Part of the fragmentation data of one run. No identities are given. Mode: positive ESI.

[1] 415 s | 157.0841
72.9377 = 1000; 98.9763 = 880; 74.9313 = 312; 67.9355 = 209; 71.9528 = 176; 101.9493 = 161; 116.9877 = 161; 84.9311 = 148; 96.0339 = 120; 90.9484 = 109; 54.9848 = 106; 98.8684 = 103; 73.9394 = 100; 92.0577 = 100; 108.0529 = 97; 90.9904 = 95; 98.9329 = 95; 59.9628 = 92; 68.9405 = 92; 71.0476 = 92; 134.9992 = 89; 77.0379 = 86

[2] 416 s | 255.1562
255.1591 = 1000; 131.0033 = 624; 220.9948 = 428; 141.9616 = 377; 206.0287 = 364; 232.9295 = 364; 159.1182 = 331; 84.9605 = 325; 151.1138 = 312; 238.0881 = 305; 235.1355 = 299; 113.0606 = 279; 205.0266 = 266; 212.9701 = 266; 232.1040 = 266; 212.9901 = 260; 126.0935 = 253; 128.9498 = 253; 136.0916 = 253; 182.9278 = 253; 135.1196 = 247; 173.0241 = 247

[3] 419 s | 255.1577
255.1567 = 1000; 131.0028 = 791; 83.0884 = 527; 209.2067 = 494; 113.9964 = 461; 204.0922 = 450; 218.0432 = 439; 193.1866 = 428; 160.9892 = 406; 84.9297 = 396; 97.9930 = 396; 175.9482 = 385; 115.0064 = 374; 140.0681 = 374; 176.0498 = 374; 212.9347 = 374; 214.9804 = 374; 215.0457 = 374; 95.0848 = 363; 172.9081 = 363; 199.9100 = 363; 203.9592 = 363

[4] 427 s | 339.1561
339.1572 = 1000; 62.9828 = 374; 336.2526 = 360; 279.0280 = 219; 269.0555 = 205; 337.1994 = 180; 237.8832 = 169; 198.1254 = 158; 337.2576 = 158; 180.1089 = 151; 270.2206 = 151; 337.1029 = 147; 283.2140 = 144; 295.0049 = 144; 293.1278 = 133; 131.0040 = 130; 167.1171 = 130; 217.1822 = 130; 278.0179 = 130; 281.1197 = 122; 208.1032 = 119; 255.9672 = 119

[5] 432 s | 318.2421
318.2417 = 1000; 300.2899 = 377; 88.0760 = 243; 106.0871 = 184; 208.9695 = 181; 173.0479 = 156; 180.9519 = 153; 316.2254 = 153; 94.0284 = 134; 132.0437 = 134; 223.9323 = 134; 243.0890 = 134; 231.0942 = 131; 60.0463 = 128; 170.0099 = 128; 256.9939 = 128; 278.0229 = 128; 169.1603 = 125; 248.8880 = 125; 99.0793 = 122; 303.2296 = 118; 252.2762 = 115

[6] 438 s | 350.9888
350.9869 = 1000; 348.9915 = 561; 272.9822 = 484; 297.0917 = 321; 349.2065 = 317; 215.0257 = 228; 349.1542 = 228; 322.0377 = 219; 349.1889 = 219; 274.9799 = 215; 284.0848 = 179; 194.9369 = 163; 222.8739 = 163; 281.0714 = 163; 99.0825 = 146; 193.9916 = 146; 231.1963 = 146; 266.9275 = 146; 314.9558 = 146; 325.0269 = 146; 269.1914 = 142; 287.2810 = 142

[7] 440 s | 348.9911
274.9793 = 1000; 348.9915 = 500; 347.2199 = 458; 289.1786 = 326; 346.3111 = 311; 289.0251 = 307; 272.9815 = 284; 103.0762 = 269; 346.1990 = 254; 308.0614 = 212; 289.1539 = 205; 173.0485 = 201; 133.1032 = 193; 298.9711 = 182; 206.9014 = 170; 283.9314 = 167; 304.8847 = 167; 211.0581 = 163; 217.9651 = 163; 220.9382 = 163; 221.0331 = 163; 318.8882 = 159

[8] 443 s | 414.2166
414.2174 = 1000; 352.8240 = 232; 319.1987 = 223; 188.9813 = 213; 264.7863 = 204; 205.9486 = 199; 340.0263 = 199; 263.0203 = 190; 297.0003 = 190; 258.9846 = 180; 370.9077 = 175; 80.9505 = 171; 156.9872 = 171; 373.2238 = 171; 179.0310 = 166; 218.9963 = 166; 228.1308 = 166; 264.9040 = 166; 71.0860 = 161; 215.9666 = 161; 226.9135 = 161; 226.9974 = 161

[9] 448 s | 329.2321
329.2292 = 1000; 98.9861 = 224; 105.0701 = 224; 95.0856 = 204; 164.0309 = 204; 149.1478 = 181; 147.0861 = 168; 210.0286 = 135; 85.9982 = 132; 118.9950 = 132; 193.0110 = 132; 326.3789 = 132; 207.1009 = 128; 201.0457 = 125; 214.0417 = 125; 81.0705 = 122; 154.0849 = 122; 191.8585 = 122; 135.0813 = 118; 140.0676 = 118; 156.0277 = 118; 209.0240 = 118

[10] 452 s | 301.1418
301.1401 = 1000; 104.0727 = 479; 263.9801 = 430; 282.2773 = 430; 261.1348 = 347; 125.0993 = 339; 95.0519 = 331; 197.1796 = 331; 139.0223 = 322; 197.0469 = 322; 261.0962 = 322; 71.0866 = 306; 99.0460 = 306; 204.9261 = 306; 245.8950 = 306; 264.2271 = 306; 264.9009 = 298; 199.1117 = 289; 284.2917 = 289; 285.3044 = 289; 123.1148 = 281; 207.1794 = 281

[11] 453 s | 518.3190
184.0754 = 1000; 403.9388 = 310; 316.2230 = 233; 153.0694 = 214; 364.3996 = 205; 383.0868 = 200; 349.7411 = 195; 134.9985 = 186; 337.8564 = 176; 235.9852 = 171; 483.0541 = 171; 97.1032 = 157; 257.0478 = 157; 411.0846 = 148; 82.9468 = 143; 174.8880 = 143; 459.2592 = 143; 86.0950 = 138; 321.8653 = 138; 222.0866 = 133; 245.1327 = 133; 245.9828 = 133

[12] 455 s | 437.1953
437.1951 = 1000; 140.0681 = 78; 158.0838 = 76; 163.0767 = 70; 284.8218 = 70; 260.1303 = 61; 268.3101 = 61; 123.0460 = 58; 229.9679 = 58; 254.1188 = 58; 272.9623 = 58; 143.0548 = 57; 229.9023 = 57; 253.2171 = 57; 369.2644 = 57; 101.0706 = 52; 213.1531 = 52; 253.1403 = 52; 128.9536 = 50; 192.9597 = 50; 240.9306 = 50; 246.9672 = 50

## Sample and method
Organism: Fusarium domesticum
Acquired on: impact
Preparation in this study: Fungi grown alone on cheese curd agar; UPLC C18 gradient 10-100% acetonitrile over 12 min, held at 100% for 2 min; MS2 on qTOF (Bruker impact).
Study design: Cheese-rind fungi were grown alone as monocultures on cheese curd agar and profiled by MS2 metabolomics. The design compares the metabolite profiles of different fungal species and strains, with a methanol blank run alongside.
Strain: 554A
Medium: cheese curd agar
Treatment: monoculture (no partner)
Study: Fungi IKproject pooledbiologicalreplicates MS2
Repository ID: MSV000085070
